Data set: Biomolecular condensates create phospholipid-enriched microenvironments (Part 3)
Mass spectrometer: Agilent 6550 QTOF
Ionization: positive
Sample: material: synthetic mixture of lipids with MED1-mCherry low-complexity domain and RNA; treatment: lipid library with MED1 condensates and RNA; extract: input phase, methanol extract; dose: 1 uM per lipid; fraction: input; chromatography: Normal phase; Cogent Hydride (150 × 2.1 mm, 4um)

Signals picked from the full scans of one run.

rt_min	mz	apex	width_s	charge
10.45	185.164	3.7e4	8	-
10.45	222.149	2.9e4	8	-
10.45	174.076	2.0e4	6	-
10.46	352.232	3.3e4	14	-
10.46	369.384	2.5e4	6	-
10.46	366.170	2.1e4	4	-
10.46	60.043	1.8e4	6	-
10.46	535.469	1.6e4	4	-
10.48	222.115	1.7e4	5	-
10.56	125.107	3.0e4	11	-
10.60	60.055	3.1e4	5	-
10.63	953.173	3.3e4	7	-
10.78	371.076	3.1e4	9	-
10.94	624.139	2.8e4	5	-
10.97	217.082	2.5e4	4	-
10.99	201.087	1.9e4	146	-
10.99	548.347	1.9e4	7	-
11.07	182.154	2.2e4	11	-
11.07	240.207	1.6e4	7	-
11.09	211.180	1.6e4	7	-
11.12	297.181	2.6e4	10	-
11.16	570.360	3.0e4	15	2
11.17	279.206	1.9e4	14	-
11.19	176.139	2.4e4	34	-
11.21	180.102	1.7e4	9	-
11.21	202.083	1.4e4	4	-
11.24	178.105	2.6e4	9	-
11.37	191.103	3.8e4	10	-
11.40	592.373	3.8e4	16	2
11.52	473.265	1.8e4	152	-
11.75	143.082	2.1e4	245	-
11.75	116.070	1.4e4	8	-
11.77	448.140	1.8e4	8	-
11.85	636.400	3.5e4	17	2
11.85	291.267	1.0e4	12	-
11.95	279.206	1.6e4	175	-
12.02	247.140	1.0e4	8	-
12.03	131.081	2.7e4	46	-
12.03	336.236	1.2e4	101	-
12.03	176.139	9.1e3	5	-
12.05	658.413	2.9e4	19	2
12.05	159.076	2.2e4	14	-
12.05	343.111	1.7e4	152	-
12.05	379.183	1.4e4	99	-
12.07	102.055	2.8e4	12	-
12.07	235.138	1.0e4	4	-
12.08	367.094	3.4e4	140	-
12.08	247.167	2.0e4	42	-
12.10	412.281	2.2e4	150	-
12.17	186.088	2.2e4	16	-
12.17	353.157	8.8e3	9	-
12.18	201.135	1.3e4	9	-
12.22	680.928	1.5e4	16	-
12.25	183.149	3.0e4	13	-
12.25	212.176	1.0e4	6	-
12.27	282.229	3.6e4	13	-
12.27	680.426	2.5e4	19	-
12.27	461.359	1.5e4	143	-
12.30	922.010	1.0e4	74	-
12.35	60.044	1.6e4	155	-
12.38	241.216	9.0e3	10	-
12.40	371.253	1.6e4	167	-
12.40	161.096	1.1e4	15	-
12.40	213.159	1.1e4	4	-
12.46	702.439	1.9e4	16	2
12.48	353.235	1.3e4	125	-
12.55	185.140	1.9e4	16	-
12.65	269.139	9.3e3	9	-
12.68	724.452	1.4e4	15	2
12.73	370.279	1.8e4	9	-
12.76	278.192	1.7e4	153	-
12.76	449.199	1.4e4	9	-
12.78	384.257	3.2e4	177	-
12.78	463.215	2.2e4	12	-
12.83	203.105	2.4e4	333	-
12.84	171.125	2.5e4	12	-
13.11	209.190	1.1e4	43	-
13.14	190.091	1.0e4	40	-
13.26	138.091	1.3e4	113	-
13.29	330.099	1.8e4	158	-
13.31	209.153	1.2e4	66	-
13.36	291.266	1.1e4	88	-
13.41	209.190	1.1e4	13	-
13.41	190.090	1.0e4	5	-
13.54	233.114	1.3e4	162	-
13.57	263.236	1.3e4	133	-
13.61	201.088	1.3e4	5	-
13.89	233.114	1.2e4	11	-
13.90	138.091	1.3e4	41	-
13.95	399.072	2.5e4	24	-
14.00	449.147	3.1e4	30	-
14.02	249.221	8.3e3	13	-
14.05	555.318	1.5e4	26	-
14.07	463.291	9.5e3	19	-
14.09	481.302	1.6e4	26	-
14.09	425.276	1.3e4	21	-
14.10	83.060	1.9e4	23	-
14.10	98.071	1.4e4	21	-
14.13	494.335	1.2e4	18	-
14.15	449.276	2.3e4	28	-
14.17	235.170	1.6e4	222	-
14.17	901.238	7.8e3	7	-
14.18	58.064	2.7e4	27	-
14.22	197.153	8.9e3	14	-
14.23	317.057	8.6e3	19	-
14.23	227.200	7.9e3	16	-
14.27	252.240	1.3e4	30	-
14.27	277.251	8.6e3	18	-
14.28	149.059	9.3e3	19	-
14.32	241.216	9.4e3	21	-
14.38	291.266	1.0e4	28	-
14.43	279.160	1.7e4	236	-
14.46	263.236	1.3e4	34	-
14.46	161.096	1.3e4	44	-
14.73	371.075	3.5e4	130	-
14.76	147.113	2.6e4	17	-
14.93	261.108	2.3e4	118	-
15.79	131.081	3.1e4	93	-
15.87	119.082	3.0e4	15	-
15.89	306.130	2.9e4	135	-
15.95	235.170	1.7e4	8	-
16.00	323.135	3.0e4	325	-
16.50	261.109	1.0e4	36	-
16.70	629.152	3.3e4	41	-
16.70	255.232	7.6e3	16	-
16.71	227.160	7.0e3	45	-
16.73	313.196	7.1e3	8	-
16.73	227.200	6.6e3	12	-
16.75	185.165	2.1e4	43	-
16.77	173.091	8.1e3	69	-
16.78	366.170	2.8e4	38	-
16.85	177.088	7.3e3	42	-
16.85	327.260	6.2e3	10	-
16.96	651.134	2.3e4	71	-
16.96	407.073	9.3e3	36	-
17.01	345.117	1.5e4	46	-
17.05	379.183	1.1e4	33	-
17.06	328.112	1.5e4	52	-
17.13	427.281	8.7e3	61	-
17.14	412.281	1.4e4	48	-
17.14	313.237	8.0e3	37	-
17.16	665.150	5.0e3	112	-
17.20	673.116	1.8e4	156	-
17.21	129.065	4.4e3	26	-
17.21	358.223	4.1e3	40	-
17.24	247.227	3.5e3	9	-
17.26	368.255	3.7e4	195	-
17.26	285.171	5.6e3	51	-
17.26	660.082	4.8e3	34	-
17.26	341.272	3.5e3	4	-
17.28	263.198	4.0e3	5	-
17.28	271.199	3.3e3	21	-
17.29	285.206	8.2e3	29	-
17.29	219.104	2.8e3	19	-
17.31	102.055	3.8e3	23	-
17.31	289.106	2.5e3	5	-
17.31	288.158	2.3e3	9	-
17.33	339.225	4.3e3	51	-
17.33	365.249	3.0e3	12	-
17.33	411.357	2.3e3	23	-
17.34	359.183	4.4e3	22	-
17.34	259.166	2.8e3	10	-
17.34	474.268	2.8e3	90	-
17.34	322.294	2.8e3	25	-
17.36	747.479	5.2e3	106	-
17.36	264.243	2.4e3	18	-
17.36	296.107	2.2e3	6	-
17.36	175.112	2.2e3	12	-
17.36	207.137	1.7e3	6	-
17.36	305.282	1.7e3	7	-
17.38	682.064	5.5e3	34	-
17.38	302.020	5.4e3	38	-
17.38	674.119	5.3e3	111	-
17.38	643.346	3.5e3	20	-
17.38	638.100	3.4e3	33	-
17.38	331.044	2.8e3	10	-
17.38	462.362	2.6e3	22	-
17.38	314.241	2.3e3	11	-
17.38	401.301	2.1e3	9	-
17.38	211.170	2.0e3	17	-
17.38	308.188	1.7e3	12	-
17.39	344.015	1.0e4	40	-
17.39	376.211	4.8e3	36	-
17.39	355.224	3.2e3	36	-
17.39	313.984	3.1e3	43	-
17.39	345.199	2.9e3	9	-
17.39	363.321	2.7e3	49	-
17.39	203.143	2.4e3	31	-
17.39	414.284	1.9e3	5	-
17.41	275.257	3.3e3	43	-
17.41	387.978	2.9e3	41	-
17.41	705.048	2.4e3	18	-
17.41	275.127	2.4e3	8	-
17.41	400.254	2.2e3	23	-
17.41	354.283	2.2e3	9	-
17.41	155.072	2.0e3	9	-
17.41	115.040	1.8e3	8	-
17.43	385.340	2.7e3	20	-
17.43	415.244	2.7e3	12	-
17.43	1062.081	2.2e3	17	-
